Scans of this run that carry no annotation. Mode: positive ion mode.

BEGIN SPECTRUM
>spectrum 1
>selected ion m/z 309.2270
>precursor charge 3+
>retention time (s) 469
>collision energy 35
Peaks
133.662(29)
141.364(27)
155.543(28)
173.460(100)
174.419(30)
179.194(30)
257.875(51)
265.621(32)
266.618(38)
294.373(45)
372.996(33)
533.133(35)
618.279(37)
878.657(43)
END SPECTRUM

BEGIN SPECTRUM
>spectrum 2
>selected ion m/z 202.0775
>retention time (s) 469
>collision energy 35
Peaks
52.033(3)
53.027(4)
65.926(3)
66.034(4)
68.081(3)
85.065(3)
97.120(3)
102.091(7)
123.890(4)
165.826(3)
202.077(100)
END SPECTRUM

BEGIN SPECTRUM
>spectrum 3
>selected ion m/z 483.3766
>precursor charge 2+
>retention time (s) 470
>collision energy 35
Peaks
133.085(100)
134.584(30)
173.458(76)
220.687(33)
273.146(35)
280.732(38)
399.882(39)
459.502(48)
481.688(36)
544.638(43)
600.081(38)
630.247(41)
926.531(39)
929.608(48)
END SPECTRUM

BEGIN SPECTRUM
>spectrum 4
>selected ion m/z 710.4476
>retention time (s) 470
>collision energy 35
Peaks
89.060(100)
110.919(22)
133.086(71)
144.062(22)
150.835(22)
177.113(67)
193.984(24)
233.794(21)
643.717(24)
656.713(26)
END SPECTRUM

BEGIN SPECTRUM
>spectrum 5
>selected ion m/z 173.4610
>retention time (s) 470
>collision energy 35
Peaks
50.423(60)
52.010(56)
73.711(49)
169.892(52)
173.462(100)
END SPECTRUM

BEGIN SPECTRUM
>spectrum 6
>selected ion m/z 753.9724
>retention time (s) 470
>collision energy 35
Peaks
88.063(13)
89.059(100)
127.861(21)
133.086(89)
137.988(24)
174.066(25)
177.112(31)
194.158(24)
247.814(28)
287.347(31)
482.050(32)
498.288(32)
559.725(31)
700.039(30)
END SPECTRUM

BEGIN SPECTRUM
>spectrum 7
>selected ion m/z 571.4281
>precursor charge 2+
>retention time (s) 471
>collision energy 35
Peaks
114.888(7)
119.339(7)
122.187(7)
133.085(33)
152.813(8)
173.458(100)
177.112(14)
370.759(10)
370.987(13)
393.367(11)
405.804(12)
513.704(11)
563.413(17)
999.252(15)
END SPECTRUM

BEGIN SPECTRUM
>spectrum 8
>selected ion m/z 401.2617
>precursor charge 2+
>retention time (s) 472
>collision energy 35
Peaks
147.313(47)
147.341(51)
147.350(77)
147.360(96)
147.378(43)
173.459(100)
238.139(42)
288.167(51)
323.052(48)
393.190(44)
417.465(54)
515.432(46)
621.321(47)
737.015(46)
END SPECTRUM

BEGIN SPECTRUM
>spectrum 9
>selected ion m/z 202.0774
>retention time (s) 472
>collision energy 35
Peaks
87.102(4)
102.091(8)
141.146(3)
202.077(100)
END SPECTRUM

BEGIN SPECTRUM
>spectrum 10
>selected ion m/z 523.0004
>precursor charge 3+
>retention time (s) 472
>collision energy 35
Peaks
133.085(66)
173.454(69)
173.464(100)
177.112(21)
181.034(19)
221.139(18)
231.844(18)
258.292(17)
373.545(16)
456.099(19)
581.618(20)
769.184(19)
1248.636(21)
1306.377(23)
END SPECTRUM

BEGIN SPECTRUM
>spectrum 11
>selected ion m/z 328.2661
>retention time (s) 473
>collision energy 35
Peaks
73.028(42)
75.026(68)
80.948(49)
89.060(88)
93.036(100)
98.984(80)
114.869(31)
117.073(83)
133.085(47)
188.179(38)
207.237(32)
272.331(35)
283.174(59)
END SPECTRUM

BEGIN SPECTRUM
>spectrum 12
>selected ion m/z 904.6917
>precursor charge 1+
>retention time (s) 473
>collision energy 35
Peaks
112.004(41)
118.062(42)
133.085(100)
308.319(71)
317.693(69)
552.930(64)
END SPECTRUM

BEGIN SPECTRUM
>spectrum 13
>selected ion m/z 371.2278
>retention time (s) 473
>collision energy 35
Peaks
89.059(100)
136.020(51)
245.136(63)
268.263(53)
END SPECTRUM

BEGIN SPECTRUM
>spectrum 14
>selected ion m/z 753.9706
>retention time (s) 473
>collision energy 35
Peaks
89.059(89)
89.062(16)
101.098(17)
104.932(15)
118.013(21)
133.086(100)
177.112(29)
210.886(28)
226.957(36)
254.210(28)
313.708(32)
325.068(30)
448.292(31)
679.302(34)
END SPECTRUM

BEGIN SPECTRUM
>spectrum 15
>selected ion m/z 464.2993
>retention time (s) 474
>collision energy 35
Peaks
75.056(35)
89.059(100)
122.850(38)
133.086(35)
177.112(34)
235.052(40)
275.971(44)
END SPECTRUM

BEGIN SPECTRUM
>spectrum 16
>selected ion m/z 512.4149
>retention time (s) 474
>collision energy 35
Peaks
89.059(100)
109.939(72)
133.085(72)
145.026(48)
149.896(61)
150.886(61)
157.079(46)
297.937(59)
357.795(58)
423.241(56)
467.727(63)
END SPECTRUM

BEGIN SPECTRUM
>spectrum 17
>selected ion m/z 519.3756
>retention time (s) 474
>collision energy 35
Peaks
89.060(100)
109.910(68)
201.901(63)
210.886(65)
213.771(69)
272.783(64)
471.444(68)
END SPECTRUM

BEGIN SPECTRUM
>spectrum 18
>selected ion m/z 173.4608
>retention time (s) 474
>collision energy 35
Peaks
51.884(14)
58.490(13)
78.613(15)
89.307(14)
91.855(15)
109.179(15)
173.464(100)
END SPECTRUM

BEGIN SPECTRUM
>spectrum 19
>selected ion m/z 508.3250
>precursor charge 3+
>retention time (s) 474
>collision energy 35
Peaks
133.085(39)
142.973(12)
173.457(100)
177.112(22)
202.716(12)
221.138(15)
235.129(12)
296.674(15)
358.764(17)
410.333(14)
453.302(14)
491.429(34)
699.300(14)
875.958(16)
END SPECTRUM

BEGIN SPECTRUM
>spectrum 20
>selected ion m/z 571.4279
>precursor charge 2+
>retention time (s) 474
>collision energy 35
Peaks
115.446(12)
119.940(16)
133.085(72)
137.659(17)
137.751(16)
173.455(100)
173.464(91)
177.111(27)
203.802(20)
243.722(22)
407.066(21)
414.161(19)
1015.980(27)
1019.376(24)
END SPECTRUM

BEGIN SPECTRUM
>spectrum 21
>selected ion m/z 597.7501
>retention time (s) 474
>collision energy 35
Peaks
87.044(30)
88.908(27)
89.059(100)
133.086(71)
151.118(32)
173.860(28)
261.797(35)
307.045(29)
332.072(30)
373.383(33)
418.971(31)
498.773(34)
521.223(30)
554.839(31)
END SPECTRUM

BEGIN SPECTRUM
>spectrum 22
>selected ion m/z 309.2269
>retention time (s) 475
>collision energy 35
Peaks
59.049(100)
96.970(32)
142.176(26)
153.046(32)
182.964(29)
END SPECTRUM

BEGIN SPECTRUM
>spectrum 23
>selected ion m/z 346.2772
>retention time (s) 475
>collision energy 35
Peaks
75.026(58)
80.948(30)
93.036(100)
95.044(24)
117.073(33)
197.080(23)
232.883(24)
260.815(24)
263.915(23)
301.937(27)
304.229(92)
END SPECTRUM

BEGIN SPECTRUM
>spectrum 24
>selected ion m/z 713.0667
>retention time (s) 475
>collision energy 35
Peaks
133.086(26)
177.044(23)
177.871(18)
179.042(20)
186.944(17)
206.234(20)
283.051(29)
285.049(100)
287.045(35)
340.047(18)
360.019(18)
629.622(19)
634.984(18)
691.288(22)
END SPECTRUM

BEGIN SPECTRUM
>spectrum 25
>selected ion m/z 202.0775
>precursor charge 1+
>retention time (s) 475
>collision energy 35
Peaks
75.969(3)
102.091(5)
123.124(4)
139.950(3)
164.884(4)
202.077(100)
END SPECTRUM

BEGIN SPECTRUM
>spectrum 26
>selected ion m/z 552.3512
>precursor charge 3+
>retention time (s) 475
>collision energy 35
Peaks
173.457(100)
173.467(23)
177.112(26)
181.939(13)
226.046(14)
235.181(13)
240.466(15)
246.145(14)
264.487(15)
535.453(23)
550.695(14)
723.438(14)
1130.418(16)
1248.770(15)
END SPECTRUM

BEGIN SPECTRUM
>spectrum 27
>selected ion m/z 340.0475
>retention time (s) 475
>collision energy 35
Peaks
60.231(33)
62.518(38)
68.144(35)
69.183(34)
123.794(36)
123.800(40)
141.360(33)
150.238(34)
173.461(100)
181.547(35)
199.844(34)
258.179(36)
280.468(37)
281.520(36)
END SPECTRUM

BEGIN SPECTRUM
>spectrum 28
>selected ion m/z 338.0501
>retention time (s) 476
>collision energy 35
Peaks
87.462(35)
91.674(38)
113.027(35)
147.336(42)
147.344(46)
147.354(100)
147.362(69)
147.372(71)
147.382(41)
152.675(34)
173.459(85)
179.000(33)
255.331(43)
333.853(37)
END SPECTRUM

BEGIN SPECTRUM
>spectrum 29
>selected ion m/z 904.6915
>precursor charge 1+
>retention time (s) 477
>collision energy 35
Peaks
94.039(37)
96.974(49)
117.043(46)
122.080(47)
133.086(100)
149.855(70)
150.868(63)
155.826(66)
192.222(63)
248.753(68)
282.200(74)
374.387(76)
416.098(82)
418.153(77)
END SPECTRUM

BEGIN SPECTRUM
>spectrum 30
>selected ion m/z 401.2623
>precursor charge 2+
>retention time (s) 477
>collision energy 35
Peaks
147.331(56)
147.340(58)
147.349(62)
147.359(80)
147.368(65)
147.377(50)
173.458(100)
176.591(47)
186.312(40)
199.421(43)
315.888(44)
344.303(43)
386.224(44)
389.165(43)
END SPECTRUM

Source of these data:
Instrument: Obitrap ID-X Tribrid
Study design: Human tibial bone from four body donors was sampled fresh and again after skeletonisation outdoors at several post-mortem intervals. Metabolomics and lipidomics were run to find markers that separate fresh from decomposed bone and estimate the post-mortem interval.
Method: HILIC, positive ESI, metabolomics
Run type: blank
Study: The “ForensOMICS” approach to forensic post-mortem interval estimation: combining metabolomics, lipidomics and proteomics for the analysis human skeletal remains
